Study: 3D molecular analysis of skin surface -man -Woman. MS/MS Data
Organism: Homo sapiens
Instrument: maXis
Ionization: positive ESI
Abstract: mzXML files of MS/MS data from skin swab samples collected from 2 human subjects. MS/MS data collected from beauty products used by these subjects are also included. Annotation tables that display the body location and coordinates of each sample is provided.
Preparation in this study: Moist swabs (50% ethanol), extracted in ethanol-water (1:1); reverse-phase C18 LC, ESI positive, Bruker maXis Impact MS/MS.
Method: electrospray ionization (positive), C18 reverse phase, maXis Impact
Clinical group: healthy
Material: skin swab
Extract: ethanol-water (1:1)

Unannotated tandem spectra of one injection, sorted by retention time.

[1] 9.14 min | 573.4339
peak 135.0043 417
peak 191.0616 359
peak 193.8279 475
peak 270.9751 427
peak 302.9392 611
peak 303.9342 369
peak 314.9862 407
peak 317.1776 369
peak 319.1786 378
peak 326.7427 378
peak 332.2336 310
peak 347.2802 378
peak 363.1718 378
peak 368.9179 378
peak 395.1626 340
peak 405.9605 349
peak 406.0327 310
peak 409.4163 320
peak 437.2402 369
peak 441.2903 310
peak 463.2633 369
peak 482.9189 397
peak 500.9540 427
peak 542.3224 407
peak 561.0193 301
peak 571.3329 340
peak 571.4151 999
peak 571.4472 650

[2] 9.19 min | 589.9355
peak 113.0614 716
peak 119.0880 933
peak 135.0045 766
peak 149.9628 650
peak 157.0787 666
peak 175.1026 899
peak 204.1414 616
peak 253.1207 650
peak 255.2688 733
peak 308.7273 666
peak 315.0038 999
peak 331.7843 683
peak 334.2029 683
peak 381.3639 733
peak 395.3687 750
peak 412.8062 816
peak 455.3434 733
peak 514.5150 716
peak 523.2734 716
peak 541.4241 866
peak 543.9276 650
peak 554.4164 683
peak 586.8548 850
peak 587.3925 949
peak 587.5155 750
peak 587.5589 666
peak 588.3117 800
peak 588.3879 716

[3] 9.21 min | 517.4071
peak 116.1550 125
peak 134.9698 125
peak 226.9679 145
peak 227.9554 112
peak 233.1149 999
peak 234.1111 148
peak 244.9773 122
peak 247.0155 119
peak 251.1331 128
peak 269.7910 135
peak 270.9888 164
peak 304.9695 122
peak 315.0036 141
peak 316.0013 109
peak 381.2952 109
peak 381.8812 167
peak 383.2943 112
peak 470.7084 138
peak 471.8922 119
peak 497.9304 109
peak 498.9656 119
peak 504.1491 122
peak 514.2580 125
peak 515.2604 167
peak 515.3031 173
peak 515.3643 472
peak 515.4185 145
peak 515.7122 122

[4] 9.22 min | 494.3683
peak 133.0760 852
peak 135.0009 688
peak 162.9899 737
peak 177.1099 917
peak 184.8901 672
peak 186.7865 737
peak 214.8358 672
peak 220.7685 557
peak 306.2184 737
peak 308.9688 590
peak 315.0009 491
peak 351.9919 688
peak 359.0388 491
peak 361.9787 639
peak 362.9334 999
peak 406.3301 573
peak 408.8654 639
peak 431.9180 557
peak 455.3154 655
peak 475.4092 557
peak 477.3726 557
peak 487.5753 737
peak 490.5461 835
peak 491.1149 573
peak 491.4281 753
peak 492.3119 753
peak 492.3600 688
peak 492.4263 557

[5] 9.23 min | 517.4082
peak 129.9857 362
peak 135.0045 417
peak 137.0610 417
peak 173.0861 549
peak 186.8573 450
peak 198.1242 648
peak 233.1156 999
peak 234.1111 933
peak 235.1292 450
peak 244.9866 461
peak 251.1205 395
peak 300.0922 373
peak 315.0033 516
peak 316.0154 505
peak 359.1859 428
peak 381.2942 264
peak 382.2819 307
peak 405.8409 329
peak 424.8825 417
peak 429.2997 450
peak 450.1225 450
peak 492.5184 286
peak 509.5751 275
peak 509.8671 505
peak 514.3167 516
peak 514.4114 275
peak 515.3217 604
peak 515.3587 538

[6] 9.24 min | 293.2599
peak 157.0069 103
peak 158.1181 86
peak 158.9615 187
peak 159.9653 59
peak 160.1335 999
peak 161.1317 106
peak 162.9543 110
peak 212.2359 118
peak 226.9463 96
peak 229.1800 44
peak 275.2249 69
peak 291.1038 83

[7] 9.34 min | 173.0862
peak 94.0830 616
peak 141.1298 871
peak 149.0063 807
peak 160.1422 999

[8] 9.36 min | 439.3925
peak 134.9974 536
peak 141.0527 500
peak 155.0723 475
peak 195.0241 560
peak 238.2151 390
peak 247.0090 463
peak 270.9754 524
peak 271.8640 134
peak 301.8977 402
peak 315.0147 548
peak 359.8233 207
peak 394.9611 524
peak 419.2119 500
peak 422.1953 451
peak 424.4105 439
peak 436.2548 353
peak 437.1697 292
peak 437.2432 902
peak 437.3279 317
peak 437.3648 999

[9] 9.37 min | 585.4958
peak 157.1060 142
peak 219.1949 173
peak 254.2140 195
peak 270.9753 147
peak 282.1012 200
peak 300.2573 164
peak 315.0049 533
peak 336.9698 155
peak 342.0448 173
peak 345.9315 160
peak 373.8765 151
peak 382.9977 262
peak 389.1329 195
peak 400.0915 164
peak 412.3659 151
peak 414.8544 147
peak 469.3659 151
peak 474.9226 164
peak 501.7205 173
peak 529.3727 164
peak 576.5920 151
peak 577.5529 222
peak 578.3615 266
peak 582.4414 218
peak 582.9468 999
peak 583.4400 346
peak 583.7392 151
peak 583.9508 173

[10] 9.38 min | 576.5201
peak 95.0823 382
peak 135.0020 309
peak 241.7512 427
peak 271.9721 409
peak 287.9507 345
peak 291.1679 400
peak 312.9797 300
peak 314.9985 327
peak 316.0043 400
peak 317.1729 300
peak 354.0067 354
peak 359.0177 445
peak 386.2176 427
peak 400.0516 282
peak 460.8591 363
peak 465.2272 372
peak 482.9583 327
peak 485.9413 282
peak 502.0504 363
peak 504.5060 327
peak 506.3717 309
peak 529.4415 291
peak 544.4053 336
peak 559.4319 354
peak 569.8260 300
peak 573.4038 500
peak 574.3929 999
peak 574.4201 354

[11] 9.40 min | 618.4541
peak 81.1085 463
peak 113.1335 505
peak 173.0757 484
peak 187.0968 578
peak 215.0868 494
peak 249.1220 631
peak 287.0570 641
peak 332.1399 421
peak 333.1615 999
peak 335.2227 410
peak 361.2143 442
peak 364.2162 515
peak 387.2632 505
peak 413.3971 505
peak 444.8392 431
peak 447.4118 463
peak 530.9362 484
peak 536.3888 452
peak 551.2583 452
peak 552.9792 463
peak 553.3860 400
peak 558.1720 631
peak 578.3721 421
peak 605.9897 463
peak 614.7166 452
peak 615.4330 852
peak 615.9559 410
peak 616.0745 494

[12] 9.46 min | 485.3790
peak 129.9852 726
peak 209.1123 698
peak 257.0229 424
peak 261.1231 643
peak 265.9654 411
peak 358.0539 589
peak 359.0224 424
peak 399.4897 630
peak 411.3424 424
peak 445.3203 630
peak 453.3482 506
peak 468.1841 233
peak 482.2637 369
peak 482.3057 547
peak 482.8521 438
peak 483.2569 999
peak 483.3493 589

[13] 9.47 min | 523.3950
peak 108.0977 413
peak 137.0026 347
peak 158.9649 488
peak 165.9272 456
peak 236.2410 380
peak 244.2361 402
peak 270.9883 478
peak 345.0040 434
peak 354.1265 391
peak 360.8922 347
peak 372.9574 434
peak 388.8542 358
peak 437.1986 478
peak 485.4018 554
peak 505.3332 391
peak 505.4182 510
peak 508.4656 488
peak 513.8872 413
peak 520.4111 999
peak 520.8856 445
peak 521.1899 467
peak 521.3395 456

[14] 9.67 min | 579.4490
peak 134.9998 735
peak 140.0500 617
peak 162.0486 793
peak 164.9214 676
peak 244.0871 500
peak 270.9852 999
peak 271.9920 661
peak 278.2208 735
peak 309.9840 720
peak 357.0127 558
peak 377.9631 485
peak 396.9334 441
peak 397.9491 470
peak 411.3398 426
peak 441.1486 632
peak 444.9900 617
peak 493.9679 588
peak 509.4091 514
peak 514.9710 558
peak 574.3439 426
peak 575.4987 603
peak 576.4205 749
peak 576.5017 735
peak 576.8984 838
peak 577.4336 646
peak 577.4516 603
peak 577.6300 514
peak 577.8405 691

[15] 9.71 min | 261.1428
peak 126.9652 999
peak 216.8707 535
peak 236.1280 642
peak 237.1138 588
peak 259.0905 553
peak 259.1462 714

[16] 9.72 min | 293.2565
peak 140.1042 208
peak 158.9600 254
peak 159.8520 364
peak 160.1335 999
peak 160.1944 58
peak 161.1359 254
peak 177.1363 168
peak 226.9563 283
peak 273.2275 237
peak 274.2267 237
peak 291.0934 260
peak 291.1172 283

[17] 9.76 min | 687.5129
peak 135.0011 902
peak 136.0101 417
peak 164.9191 834
peak 210.8872 417
peak 262.2479 563
peak 275.9222 456
peak 331.9153 592
peak 349.1640 427
peak 399.2212 466
peak 401.2158 417
peak 413.0212 495
peak 414.9568 446
peak 477.9908 553
peak 487.8528 514
peak 492.3334 427
peak 493.2523 427
peak 498.8817 427
peak 524.4905 446
peak 533.3147 427
peak 650.3970 563
peak 665.2556 533
peak 683.4429 621
peak 684.3687 427
peak 684.4402 670
peak 684.7117 495
peak 685.1231 514
peak 685.4440 659
peak 685.4860 999

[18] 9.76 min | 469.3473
peak 135.0000 500
peak 143.0359 187
peak 226.9652 999
peak 262.9897 593
peak 265.9738 593
peak 267.0460 578
peak 315.0082 156
peak 323.1382 546
peak 354.0263 500
peak 382.3290 421
peak 398.3746 234
peak 463.9115 500
peak 464.1859 531
peak 466.4913 578
peak 467.1621 219
peak 467.2508 702
peak 467.3858 437

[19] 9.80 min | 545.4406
peak 135.0049 266
peak 171.1379 163
peak 209.1243 261
peak 233.1134 261
peak 270.9795 999
peak 272.9737 255
peak 279.1637 266
peak 304.9721 168
peak 315.0036 163
peak 335.7539 125
peak 338.9633 217
peak 395.9182 266
peak 433.8754 190
peak 448.7923 228
peak 451.3678 190
peak 459.9234 239
peak 473.3577 185
peak 485.6512 81
peak 500.3834 141
peak 513.3589 299
peak 529.3676 185
peak 540.8906 136
peak 542.2988 136
peak 543.3647 364
peak 543.3762 326
peak 543.3923 358

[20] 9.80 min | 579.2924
peak 139.0365 251
peak 142.9354 486
peak 164.9186 999
peak 184.0598 328
peak 197.1109 273
peak 197.9809 339
peak 238.9002 224
peak 247.0149 213
peak 309.9850 251
peak 315.0177 317
peak 319.2280 213
peak 327.2066 246
peak 337.2434 257
peak 365.1538 317
peak 377.9894 262
peak 383.3049 207
peak 437.2231 240
peak 440.9353 279
peak 509.4075 207
peak 512.2728 213
peak 532.3618 207
peak 544.3397 240
peak 546.3986 218
peak 576.3954 213
peak 576.4294 579
peak 576.8303 300
peak 576.8972 300
peak 577.4503 311

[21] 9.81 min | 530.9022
peak 135.0041 293
peak 142.9330 218
peak 173.0752 225
peak 200.1035 293
peak 226.9463 187
peak 265.0486 256
peak 270.9848 262
peak 315.0000 225
peak 331.1749 218
peak 338.9560 269
peak 346.1014 206
peak 360.0454 275
peak 366.3147 181
peak 367.8971 206
peak 393.1984 194
peak 396.9322 281
peak 411.9365 231
peak 418.2740 281
peak 432.7776 269
peak 449.2773 200
peak 471.3162 250
peak 511.2913 225
peak 512.5746 200
peak 527.4050 281
peak 528.2646 250
peak 529.2607 400
peak 529.3052 269
peak 529.3629 999

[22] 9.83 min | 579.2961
peak 87.0562 458
peak 140.0496 504
peak 142.9411 448
peak 164.9210 999
peak 166.9281 532
peak 167.1184 318
peak 176.0382 336
peak 210.9271 392
peak 242.9279 392
peak 259.1587 401
peak 270.9681 383
peak 309.9883 868
peak 336.9398 345
peak 352.0316 392
peak 353.1452 336
peak 355.0026 411
peak 381.2927 430
peak 411.3425 448
peak 499.2350 336
peak 511.2735 486
peak 512.2754 364
peak 512.9886 541
peak 514.3468 345
peak 547.3613 420
peak 576.3231 486
peak 576.3776 765
peak 577.2551 355
peak 577.4507 476

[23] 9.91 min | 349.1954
peak 138.0741 500
peak 160.1265 874
peak 165.0110 624
peak 199.9323 571
peak 209.8363 945
peak 213.8917 107
peak 234.9157 821
peak 347.1590 999
peak 347.2585 838

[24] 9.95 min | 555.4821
peak 134.9976 297
peak 142.9439 398
peak 216.9236 297
peak 226.9530 290
peak 243.1213 210
peak 267.3027 232
peak 284.9232 377
peak 286.9559 239
peak 287.0840 311
peak 308.9514 239
peak 314.9974 304
peak 353.0494 268
peak 381.1700 268
peak 406.8841 217
peak 430.9137 159
peak 445.3221 159
peak 487.8085 311
peak 498.3259 434
peak 518.4639 152
peak 518.9761 275
peak 525.4112 174
peak 552.3570 246
peak 552.3991 521
peak 552.6351 282
peak 553.2983 319
peak 553.4280 999
peak 553.6239 246
peak 553.9316 695

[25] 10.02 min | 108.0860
peak 80.0474 304
peak 108.0828 999

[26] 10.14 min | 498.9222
peak 158.9629 95
peak 216.9299 93
peak 226.9514 999
peak 227.9649 77
peak 228.9726 106
peak 230.9977 65
peak 271.0843 103
peak 294.9410 103
peak 297.9660 106
peak 362.9228 121
peak 371.1698 72
peak 432.2291 85
peak 438.2410 72
peak 464.2721 111
peak 495.9039 124
peak 496.2319 83
peak 497.2454 116
peak 497.3631 57
